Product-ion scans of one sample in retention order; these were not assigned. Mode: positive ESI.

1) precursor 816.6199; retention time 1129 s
+++ (>20%) | 631.5808	675.5823	758.5049
++ (5-20%) | 629.6152	630.6107	734.5148
+ (<5%) | 478.4567	756.6165	773.1618

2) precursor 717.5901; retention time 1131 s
+++ (>20%) | 184.0561	576.5569
++ (5-20%) | 699.6276
+ (<5%) | 575.6145

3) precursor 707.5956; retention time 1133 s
+++ (>20%) | 184.0733	185.0769
++ (5-20%) | 186.0777
+ (<5%) | 124.9998

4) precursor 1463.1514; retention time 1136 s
+++ (>20%) | 705.5847	758.5810	941.6390
++ (5-20%) | 772.5880
+ (<5%) | 719.5839

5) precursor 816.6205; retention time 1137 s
+++ (>20%) | 631.6154	758.6572
++ (5-20%) | 630.6229	675.5814
+ (<5%) | 772.5474	816.6197

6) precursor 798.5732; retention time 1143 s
+++ (>20%) | 184.0732	313.2737	599.5029
++ (5-20%) | 185.0769	203.1789	239.2369
+ (<5%) | 91.0542	95.0853	119.0852	123.1167	133.1011	269.2256	330.2800	361.2741	367.2849

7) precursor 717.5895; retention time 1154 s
+++ (>20%) | 184.0260	576.5436
++ (5-20%) | 575.6760	699.5883

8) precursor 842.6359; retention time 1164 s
+++ (>20%) | 656.7768	657.5994	701.6151	784.6917
++ (5-20%) | 655.5575	760.5623	783.5535
+ (<5%) | 755.4055

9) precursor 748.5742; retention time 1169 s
+++ (>20%) | 184.0630	185.0522	364.2574
++ (5-20%) | 186.0610	385.2475	624.5338	730.5218
+ (<5%) | 623.5227

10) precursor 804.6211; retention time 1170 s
+++ (>20%) | 619.6132	745.4834	746.5513	761.3626
++ (5-20%) | 605.6146	621.3949	663.5049
+ (<5%) | 478.4371	676.0861	744.6591	762.4897

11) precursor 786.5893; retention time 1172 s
+++ (>20%) | 184.0733
++ (5-20%) | 185.0770	186.0777
+ (<5%) | 124.9998

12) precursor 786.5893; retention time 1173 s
+++ (>20%) | 184.0000	184.9768
++ (5-20%) | 186.0157	743.3765
+ (<5%) | 504.2994	726.5391	727.5057

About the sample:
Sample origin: Homo sapiens
Instrument: LTQ Orbitrap Velos
Run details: time: 24 h post infection; strain: Huh7 cell line; treatment: Zika virus infection; material: cultured cells (lipid extract); method: positive ion mode lipidomics, LC-MS/MS
Study: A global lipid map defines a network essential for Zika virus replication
